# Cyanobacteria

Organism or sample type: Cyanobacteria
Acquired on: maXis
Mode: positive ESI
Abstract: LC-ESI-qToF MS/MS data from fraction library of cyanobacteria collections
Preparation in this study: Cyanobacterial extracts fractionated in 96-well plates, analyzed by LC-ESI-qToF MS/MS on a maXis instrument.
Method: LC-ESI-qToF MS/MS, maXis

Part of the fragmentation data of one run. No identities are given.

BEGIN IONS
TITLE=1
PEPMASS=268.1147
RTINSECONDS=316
161.0724 132
200.0596 124
209.0080 130
209.1045 121
221.0106 147
230.1170 272
232.1152 132
233.0892 115
238.0351 140
239.1213 327
241.0976 130
247.2220 119
248.1039 775
249.1031 413
257.1080 999
258.1061 318
259.1039 166
262.1477 327
END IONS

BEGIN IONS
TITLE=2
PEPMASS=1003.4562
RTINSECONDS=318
190.0735 82
208.9433 87
342.1705 85
409.1420 95
435.1914 72
443.1974 72
478.2316 999
478.4487 79
479.2337 223
480.2312 496
510.1684 77
541.2062 126
542.2117 94
544.2079 100
546.2155 174
548.1583 100
548.2141 159
549.2361 95
END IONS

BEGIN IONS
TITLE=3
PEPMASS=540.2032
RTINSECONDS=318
294.1723 106
295.0515 118
295.1724 90
312.1807 126
314.1471 78
362.1535 101
432.1946 262
433.2028 108
438.1699 227
490.2201 73
494.1969 999
495.2005 272
496.1941 262
497.1979 90
520.2407 119
537.2747 174
538.2548 692
540.1974 134
END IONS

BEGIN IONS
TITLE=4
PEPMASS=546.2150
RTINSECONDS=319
119.0533 61
195.1140 54
345.1401 45
424.2247 53
438.1745 47
458.1793 52
472.6794 50
473.7099 50
478.2316 999
479.2300 222
480.2243 186
481.2309 168
496.1845 100
497.2270 83
500.2078 46
502.2191 49
514.1799 47
528.2258 48
END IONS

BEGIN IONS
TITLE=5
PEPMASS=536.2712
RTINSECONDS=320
155.0024 89
173.0037 91
204.0440 88
206.0161 84
207.1805 88
251.0292 89
275.0236 77
294.1737 77
295.0547 127
310.1701 81
313.1779 84
342.1440 125
392.2124 81
432.1997 175
438.1727 283
494.1964 134
495.2056 130
536.2737 999
END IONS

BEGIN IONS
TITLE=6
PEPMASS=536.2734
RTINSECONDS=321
161.0298 61
179.9871 59
199.9777 66
247.0668 60
254.9975 61
279.1325 67
295.0547 102
312.1785 93
316.2046 62
319.1597 72
350.0768 107
410.1781 76
438.1783 80
444.2885 60
478.2308 144
494.1971 257
495.2248 60
536.2755 999
END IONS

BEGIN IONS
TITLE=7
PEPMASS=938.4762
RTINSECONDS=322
478.2339 999
479.2376 490
480.2322 950
481.2349 259
END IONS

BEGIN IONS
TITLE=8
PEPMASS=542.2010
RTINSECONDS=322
294.1761 238
312.1841 177
342.1518 179
360.1603 159
363.1676 146
374.1990 133
392.2129 183
396.2128 155
432.1958 271
438.1692 305
478.2333 750
494.1972 999
495.2025 253
496.1904 462
498.2072 139
539.2667 229
540.1990 271
540.2464 179
END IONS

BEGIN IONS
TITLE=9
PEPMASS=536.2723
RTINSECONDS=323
230.0842 37
294.1658 44
295.1581 37
330.1994 39
342.1519 42
402.7588 42
432.1991 110
434.7250 38
438.1742 125
478.2372 52
480.2562 41
488.2070 40
490.2285 64
494.2008 382
495.2063 76
509.7381 38
512.2034 48
536.2755 999
END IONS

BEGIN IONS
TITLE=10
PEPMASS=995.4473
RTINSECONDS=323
420.1516 143
430.2217 139
432.1970 284
434.1959 119
438.1738 404
439.1826 118
478.2329 999
479.2375 205
480.2227 168
494.1953 461
496.1857 188
538.1860 199
538.2616 181
540.2062 317
541.2129 342
541.2686 150
542.2090 224
543.2087 152
END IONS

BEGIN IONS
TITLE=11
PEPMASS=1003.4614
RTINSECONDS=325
351.1915 77
440.1660 72
459.2146 73
462.2033 75
464.2039 87
476.1801 73
478.2364 999
479.2379 408
480.2320 490
481.2315 190
482.2451 122
495.2119 73
510.1563 72
544.1955 102
547.2338 163
548.2316 195
581.0114 78
757.8055 73
END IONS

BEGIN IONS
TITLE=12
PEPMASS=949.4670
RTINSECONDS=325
159.0835 71
213.0987 79
346.0519 77
442.1685 70
468.1920 70
478.2307 999
479.2385 361
480.2346 331
481.2456 100
492.2480 703
493.2508 263
494.2057 700
495.2084 182
496.2097 187
497.2052 185
498.2522 70
512.1993 77
725.3727 73
END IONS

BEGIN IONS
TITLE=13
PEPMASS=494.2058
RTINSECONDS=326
128.0207 39
167.1022 39
190.1645 40
195.0592 41
277.1045 40
314.1976 39
327.1168 39
357.1695 39
405.1430 61
438.1763 46
440.1659 44
451.8383 49
463.2522 47
466.2333 95
481.2314 46
488.7222 40
492.2480 619
494.2077 999
END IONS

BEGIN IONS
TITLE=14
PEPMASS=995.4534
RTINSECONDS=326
432.1951 184
438.1797 155
439.1842 130
440.1657 102
445.0315 96
478.2339 999
479.2326 230
480.2323 377
481.2256 160
494.2001 199
496.1978 119
536.2360 87
536.2728 89
538.2535 122
539.2722 122
540.2047 356
542.2006 217
543.2107 107
END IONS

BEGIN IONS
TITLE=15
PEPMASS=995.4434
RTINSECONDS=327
314.0458 105
432.1923 167
438.1726 203
440.1700 259
442.1809 107
478.2346 999
479.2393 397
480.2269 357
481.2404 117
494.1953 309
496.1910 111
537.2455 113
538.2472 198
539.2646 153
540.2048 690
541.2137 312
542.2020 134
646.0895 102
END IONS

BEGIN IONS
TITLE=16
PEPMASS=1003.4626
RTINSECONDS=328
298.9176 63
363.1524 73
394.8648 61
432.2054 61
435.1965 66
437.2141 61
445.1824 63
460.2325 77
478.2326 999
478.3146 61
479.2425 308
480.2326 386
481.2394 150
542.2070 60
543.2225 69
544.6801 67
548.2149 98
558.1731 66
END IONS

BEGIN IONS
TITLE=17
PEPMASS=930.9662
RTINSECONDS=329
478.2335 999
479.2354 205
480.2306 201
END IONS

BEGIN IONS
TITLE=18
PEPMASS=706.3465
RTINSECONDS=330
135.1015 93
302.0361 95
330.1989 93
424.2215 267
432.2061 124
458.2504 102
459.2188 110
466.2206 90
475.2286 999
475.7193 354
476.2249 817
476.7313 135
477.2282 292
478.2317 110
494.1971 164
654.6923 91
702.8686 106
704.3257 97
END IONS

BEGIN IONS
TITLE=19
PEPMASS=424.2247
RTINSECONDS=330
123.1135 65
136.0730 121
137.0575 61
155.0225 76
164.0709 96
167.0447 69
183.0215 226
200.0464 172
201.0262 87
202.0411 85
207.1700 88
218.0580 255
220.0522 82
342.6630 68
358.2812 67
374.1878 72
408.2154 69
424.2234 999
END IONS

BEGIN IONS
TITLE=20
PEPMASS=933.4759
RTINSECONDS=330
478.2322 999
479.2351 226
480.2298 320
481.2309 71
END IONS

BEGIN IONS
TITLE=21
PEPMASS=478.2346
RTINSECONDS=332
475.2179 14
475.7265 15
476.2216 19
476.7262 18
478.2330 999
END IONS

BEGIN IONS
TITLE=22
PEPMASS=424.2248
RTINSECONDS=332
91.0516 80
108.0458 79
137.0537 90
147.0485 69
155.0220 109
164.0684 147
172.0516 110
187.0503 79
189.1604 113
218.0550 103
281.1601 69
282.1889 83
296.6735 71
297.1490 69
324.3278 69
370.2450 94
372.0959 70
424.2223 999
END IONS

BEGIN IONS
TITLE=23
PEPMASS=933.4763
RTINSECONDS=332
478.2329 999
479.2352 227
480.2302 271
481.2317 62
END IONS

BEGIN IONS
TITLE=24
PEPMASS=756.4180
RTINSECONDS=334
301.1729 400
302.1756 41
440.1814 60
478.2335 999
479.2356 378
480.2287 389
481.2294 161
753.4070 82
756.4210 103
END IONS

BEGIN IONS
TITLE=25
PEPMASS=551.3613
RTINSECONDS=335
251.1297 40
263.1309 448
264.1363 74
281.1410 256
282.1458 63
283.1537 56
295.1580 480
296.1611 90
299.1534 113
300.1558 37
301.1674 35
313.1676 555
314.1711 125
331.1797 163
332.1779 67
481.2269 25
537.3720 25
551.3607 999
END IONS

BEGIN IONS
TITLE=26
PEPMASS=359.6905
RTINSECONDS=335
81.9636 42
108.0844 43
239.1100 44
247.7456 43
249.1040 47
279.1120 42
279.1920 999
280.1957 382
281.2026 151
295.1537 54
END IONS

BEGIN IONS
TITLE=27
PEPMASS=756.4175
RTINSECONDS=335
301.1726 457
302.1779 55
478.2321 999
479.2354 347
480.2289 338
481.2325 101
752.4004 57
753.3965 54
756.4079 72
END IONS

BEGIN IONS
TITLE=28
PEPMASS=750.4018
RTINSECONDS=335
262.1539 162
294.1737 195
295.1585 170
312.1841 269
313.1689 152
362.1529 133
410.1718 167
432.1970 396
433.2066 215
434.1971 263
438.1703 450
440.1670 214
456.1828 134
478.2284 260
494.1949 443
495.1997 165
496.1918 210
750.4003 999
END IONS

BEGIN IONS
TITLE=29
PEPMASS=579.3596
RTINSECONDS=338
109.0987 103
122.0870 121
160.0057 105
178.0907 97
236.7920 109
243.0999 101
280.2063 234
294.1771 97
301.1752 823
302.1789 182
321.1393 95
323.2135 115
381.1469 115
428.7649 127
524.2867 127
548.3132 107
557.3733 103
579.3637 999
END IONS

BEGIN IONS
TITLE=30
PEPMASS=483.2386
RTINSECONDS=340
480.2302 999
481.2324 619
END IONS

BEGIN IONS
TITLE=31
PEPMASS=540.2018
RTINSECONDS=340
236.0080 107
280.2065 111
287.1118 118
368.1558 140
432.1947 120
435.8776 111
438.1714 178
463.1945 111
478.2242 126
480.2277 109
489.4891 109
494.1955 999
495.2010 564
496.1925 475
507.4825 114
537.3432 186
538.2585 196
540.1994 390
END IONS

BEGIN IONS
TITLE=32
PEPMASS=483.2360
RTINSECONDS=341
480.2313 999
481.2320 901
END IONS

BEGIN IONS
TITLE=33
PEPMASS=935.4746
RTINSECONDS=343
478.2338 999
479.2361 282
480.2310 339
481.2342 70
END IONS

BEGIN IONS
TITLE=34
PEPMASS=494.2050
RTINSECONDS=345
251.2692 39
279.1944 44
288.9190 42
327.2160 36
342.2396 39
350.9024 43
408.2292 41
414.8771 40
418.4651 37
424.2256 39
428.8995 45
445.0041 38
448.9933 49
450.8762 39
469.9741 38
492.2481 64
492.3477 43
494.2057 999
END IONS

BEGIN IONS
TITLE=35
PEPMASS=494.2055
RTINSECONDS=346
123.0408 47
183.0163 39
201.0467 39
247.1220 38
299.9772 43
321.0778 47
357.7661 39
418.8358 39
424.1889 44
427.0386 40
431.3185 39
431.9140 44
439.1761 41
449.2085 49
476.1517 44
481.6615 49
492.2431 106
494.2064 999
END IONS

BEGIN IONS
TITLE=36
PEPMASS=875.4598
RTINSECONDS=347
199.1126 106
288.9189 82
301.1677 69
309.1784 83
317.2057 76
354.1275 69
363.1395 69
420.2263 330
421.2258 95
432.2160 82
444.1271 69
478.2303 999
479.2337 395
480.2262 390
481.2349 158
624.2921 76
728.0631 75
843.9320 71
END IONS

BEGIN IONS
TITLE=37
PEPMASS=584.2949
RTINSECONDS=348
221.0355 70
374.2239 122
388.2414 105
416.2782 72
422.2056 999
423.2119 322
424.2061 265
425.1972 90
426.2060 123
434.2506 68
460.2729 200
461.2704 77
494.2211 84
515.5677 68
539.2157 75
540.0341 95
582.3693 105
584.2933 103
END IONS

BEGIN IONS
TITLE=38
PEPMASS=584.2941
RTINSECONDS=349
316.2179 56
374.2314 86
386.2282 57
387.0952 49
422.2061 999
423.2087 266
424.2023 364
425.2070 59
428.2387 53
460.2632 286
461.2696 122
464.2189 56
466.2243 49
494.2256 68
496.2231 58
512.2283 77
514.2432 53
584.2869 75
END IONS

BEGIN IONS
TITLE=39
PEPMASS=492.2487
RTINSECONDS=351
141.0129 19
144.0473 17
158.9975 17
179.0719 21
203.0245 18
252.0178 27
286.0879 16
292.9115 17
296.1634 19
346.1321 16
356.8299 17
435.4918 19
458.1888 60
460.1853 22
462.1871 37
471.6895 20
476.1872 17
492.2468 999
END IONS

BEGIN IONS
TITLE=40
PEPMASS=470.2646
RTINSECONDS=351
135.1175 115
136.0729 135
154.0449 123
156.0326 107
182.0349 115
183.0188 183
202.0373 115
203.0387 117
218.0565 237
220.0543 277
226.0977 105
274.1529 129
438.2412 999
439.2415 533
440.2383 599
441.2377 227
442.1837 193
470.2640 513
END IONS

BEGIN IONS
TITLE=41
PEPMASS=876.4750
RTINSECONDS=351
285.0990 48
396.2611 52
420.2103 45
421.2311 91
422.2407 75
427.2038 43
450.2386 42
478.2310 999
479.2368 395
480.2299 468
480.2754 47
481.2320 161
482.2565 47
540.1961 54
541.1865 45
591.0504 42
668.1331 44
805.1694 42
END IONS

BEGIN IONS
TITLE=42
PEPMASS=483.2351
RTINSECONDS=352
164.0677 46
414.2640 41
479.2389 44
480.2314 999
481.2342 670
END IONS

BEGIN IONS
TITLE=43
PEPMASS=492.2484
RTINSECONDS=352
109.1006 16
111.1160 14
134.1015 16
207.1708 14
234.0111 14
254.0151 18
256.0118 16
319.0558 17
431.1003 14
458.1770 113
459.1843 20
460.1818 63
461.1822 34
462.1820 24
474.2478 14
489.2314 16
490.2112 21
492.2478 999
END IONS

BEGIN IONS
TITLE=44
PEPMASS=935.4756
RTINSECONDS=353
478.2313 999
479.2350 327
480.2306 282
481.2354 104
END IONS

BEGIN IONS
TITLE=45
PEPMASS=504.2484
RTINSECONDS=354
121.0971 37
131.0832 39
159.1181 37
210.0784 36
296.1328 39
313.1288 36
377.9476 34
388.1612 33
388.8870 44
397.8478 33
398.1853 36
405.1660 35
440.2859 39
443.9897 43
504.2468 999
END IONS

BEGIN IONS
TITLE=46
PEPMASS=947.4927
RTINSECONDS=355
478.2332 895
479.2341 302
480.2311 333
481.2316 96
492.2480 999
493.2531 335
494.2486 273
495.2445 107
497.2100 41
END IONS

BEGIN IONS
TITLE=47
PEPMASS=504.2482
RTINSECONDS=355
199.9481 15
257.0895 14
265.1686 13
301.1745 17
365.6595 15
378.1644 13
407.4248 17
407.9794 14
434.3341 18
437.9587 15
444.0108 13
447.7808 15
488.4220 14
498.3426 16
501.1992 19
501.7233 16
502.2315 31
504.2481 999
END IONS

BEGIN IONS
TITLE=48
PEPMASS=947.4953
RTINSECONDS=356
462.2451 41
478.2330 999
479.2360 306
480.2305 296
481.2334 256
492.0135 43
492.2513 829
493.2529 260
494.2462 254
495.2523 126
END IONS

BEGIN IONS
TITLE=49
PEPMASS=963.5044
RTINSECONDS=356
179.0774 78
252.0119 70
303.8860 85
478.2317 347
478.2898 73
480.2280 88
492.2484 999
493.2539 370
494.2456 342
495.2477 157
496.2529 77
504.2498 233
505.2555 248
506.2453 178
507.2422 113
508.2529 81
512.1930 134
513.2189 77
END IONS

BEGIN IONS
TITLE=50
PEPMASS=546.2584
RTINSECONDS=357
159.0379 58
260.0565 60
309.1443 83
316.2303 77
337.0942 58
354.2184 71
357.8802 81
358.8108 71
418.1164 100
456.9500 61
459.8563 61
468.1608 66
476.2139 57
478.2322 145
482.8256 61
486.4887 58
536.6914 60
546.2580 999
END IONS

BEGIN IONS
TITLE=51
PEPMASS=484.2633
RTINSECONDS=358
153.0423 94
181.0392 99
190.0853 75
208.0497 100
209.0327 84
244.0688 92
396.2530 84
425.7451 76
432.1965 77
432.2263 80
450.2396 592
451.2448 322
452.2385 345
453.2440 74
480.2341 128
481.2344 999
482.2391 475
484.2617 102
END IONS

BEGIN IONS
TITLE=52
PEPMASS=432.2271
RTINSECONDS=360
137.0608 59
158.9674 50
226.9485 64
302.1740 43
349.3053 41
353.2596 43
359.4024 46
363.1438 49
368.8821 56
373.1770 43
381.0258 42
413.2867 55
414.3637 45
415.2311 41
423.1366 45
429.2589 47
430.2987 47
432.2266 999
END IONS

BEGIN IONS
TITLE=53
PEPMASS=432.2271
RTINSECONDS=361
146.9279 6
226.9524 8
327.8790 6
329.2500 5
331.2176 5
333.0893 7
352.1416 7
354.9859 6
358.9230 7
364.8561 6
366.9844 5
373.1026 5
380.3265 6
384.4442 6
413.3025 5
432.2267 999
END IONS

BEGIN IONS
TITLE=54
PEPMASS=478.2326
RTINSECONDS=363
158.9649 7
164.0693 5
476.2094 8
478.2332 999
END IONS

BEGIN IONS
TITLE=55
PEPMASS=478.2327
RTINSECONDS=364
203.0301 5
205.1227 5
227.1015 5
313.2657 5
344.1057 6
364.6890 9
403.8285 6
414.1569 5
414.8984 6
440.1558 5
444.7905 5
447.2831 5
460.3633 6
462.2143 6
478.2318 999
END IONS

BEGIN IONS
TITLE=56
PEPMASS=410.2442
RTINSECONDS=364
154.0408 50
155.0248 304
156.0291 103
157.0217 173
172.0512 158
174.0481 69
207.1723 43
378.2183 999
379.2219 202
380.2151 263
381.2148 97
410.2421 245
END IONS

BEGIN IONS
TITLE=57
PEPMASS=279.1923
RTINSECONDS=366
148.9883 51
149.0223 51
159.1155 53
182.0512 55
200.9285 62
213.9211 52
234.9362 54
245.1052 71
246.9096 59
248.9341 53
249.1068 59
250.9384 53
255.9034 64
261.1067 68
265.1131 57
266.9928 52
277.1375 114
279.1918 999
END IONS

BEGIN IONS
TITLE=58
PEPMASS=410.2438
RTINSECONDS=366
123.1116 73
145.1002 78
155.0256 547
157.0201 306
172.0509 377
174.0498 125
207.1768 143
268.1042 105
291.9040 75
313.1707 76
370.8764 111
378.2205 999
379.2248 326
379.3027 98
380.2161 208
381.2209 96
407.2516 98
408.2240 720
END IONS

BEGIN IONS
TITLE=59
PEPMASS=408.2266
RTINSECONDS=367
155.0263 43
172.0496 9
247.1694 10
290.0708 11
300.7815 10
318.8461 9
324.2209 10
329.1601 11
341.7802 11
364.8053 12
371.1558 10
374.2227 10
378.2192 89
379.2192 24
380.2166 13
381.9512 10
405.2300 9
408.2279 999
END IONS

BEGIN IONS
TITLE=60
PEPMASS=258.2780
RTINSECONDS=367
120.0917 62
121.1015 130
130.8895 77
133.1007 67
145.1027 76
147.1148 86
157.1009 63
165.1572 77
189.1609 172
207.1375 70
207.1748 79
208.1787 103
233.9520 68
236.9449 74
239.1283 63
256.2603 142
256.3066 70
258.2774 999
END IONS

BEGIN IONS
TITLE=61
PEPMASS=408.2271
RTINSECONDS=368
155.0235 7
172.0498 9
301.1785 5
345.2182 5
347.1735 5
360.8453 5
370.7501 5
371.1603 7
378.2182 14
379.2260 8
380.2141 6
408.2278 999
END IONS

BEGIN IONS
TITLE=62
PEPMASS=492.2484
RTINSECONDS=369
133.1076 63
189.1662 62
199.0371 52
241.1176 57
262.1337 44
283.2268 52
338.2862 58
356.9014 48
365.2026 48
366.2455 53
382.8425 55
416.3352 57
460.2100 45
462.1762 46
469.1642 50
490.2678 118
490.3545 45
492.2503 999
END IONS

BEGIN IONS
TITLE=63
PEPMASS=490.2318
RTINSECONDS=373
157.1585 17
162.0280 23
172.0627 18
179.1441 17
252.0325 18
302.1780 18
312.0956 36
330.2447 19
373.1689 19
410.1212 18
424.8961 23
425.1847 21
428.9009 19
431.2578 21
444.4263 26
460.1713 20
486.7785 21
490.2341 999
END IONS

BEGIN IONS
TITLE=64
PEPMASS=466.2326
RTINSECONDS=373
149.0639 50
153.0537 49
177.0548 44
194.0780 49
213.0285 71
213.1592 49
231.0600 54
245.9414 43
434.2035 99
435.2141 43
436.2262 193
437.2244 100
438.2310 59
443.1642 62
450.3242 44
462.7760 68
464.2415 107
466.2322 999
END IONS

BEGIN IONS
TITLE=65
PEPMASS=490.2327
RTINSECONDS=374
490.2358 999
END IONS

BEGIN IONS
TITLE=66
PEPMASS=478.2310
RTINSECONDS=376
241.9039 27
301.1379 32
318.8860 24
400.8477 23
410.1621 26
443.7056 33
476.2178 569
478.2325 999
END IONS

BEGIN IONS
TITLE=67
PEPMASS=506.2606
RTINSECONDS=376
163.0745 47
216.0666 83
235.1292 46
301.0930 50
301.1674 38
348.8528 52
391.2211 46
397.0869 52
411.8488 69
424.2482 52
463.1065 55
475.8498 44
506.2630 999
END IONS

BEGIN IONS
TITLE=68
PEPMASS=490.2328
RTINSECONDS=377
490.2344 999
END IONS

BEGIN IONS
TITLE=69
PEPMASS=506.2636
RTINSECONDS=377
141.0675 21
188.0430 22
212.9587 19
245.0027 18
292.8438 16
304.8965 21
393.2246 18
414.3197 27
414.8546 16
418.2303 16
437.1927 20
464.2305 14
476.2137 16
482.9960 21
504.2551 40
506.2632 999
END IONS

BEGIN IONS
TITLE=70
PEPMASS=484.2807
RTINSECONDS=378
108.0870 71
136.0770 78
145.0063 86
155.0224 122
164.0694 113
183.0213 157
200.0475 200
201.0323 120
202.0430 73
213.0480 90
218.0560 149
220.0575 139
416.2787 69
436.2342 78
452.2560 999
453.2613 477
454.2564 237
484.2824 184
END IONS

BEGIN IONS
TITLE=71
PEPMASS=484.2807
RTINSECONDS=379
164.0693 72
165.0535 48
172.0506 60
183.0225 55
200.0477 112
201.0388 47
218.0556 212
220.0578 47
235.2041 57
434.2442 74
436.2320 50
446.2151 40
452.2564 999
453.2596 382
454.2520 372
455.2529 150
481.2274 90
484.2795 136
END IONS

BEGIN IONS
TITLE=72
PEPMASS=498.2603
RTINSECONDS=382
95.0838 134
136.0754 185
146.0588 530
154.0415 999
156.0369 414
164.0668 254
172.0527 229
182.0348 899
183.0397 250
200.0458 819
201.0499 199
202.0434 274
207.0802 148
207.1742 162
224.0457 217
242.0588 834
496.1954 162
498.2619 668
END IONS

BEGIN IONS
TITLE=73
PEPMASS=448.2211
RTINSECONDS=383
165.9996 21
169.2051 33
178.9812 22
190.0458 24
198.0470 20
226.9482 24
227.1762 21
295.1263 25
318.7676 24
351.9363 27
354.3788 20
396.2925 33
397.2520 20
407.2153 21
408.1074 20
408.1516 22
442.1917 21
448.2215 999
END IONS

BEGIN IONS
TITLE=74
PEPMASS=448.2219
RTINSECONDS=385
107.0808 15
173.0897 18
186.1015 13
190.0758 15
213.1062 14
235.1342 14
334.8823 20
349.2974 15
359.4131 16
371.2593 14
371.8808 14
395.2527 24
396.2516 21
427.2794 16
428.2703 18
442.2038 13
446.2751 19
448.2214 999
END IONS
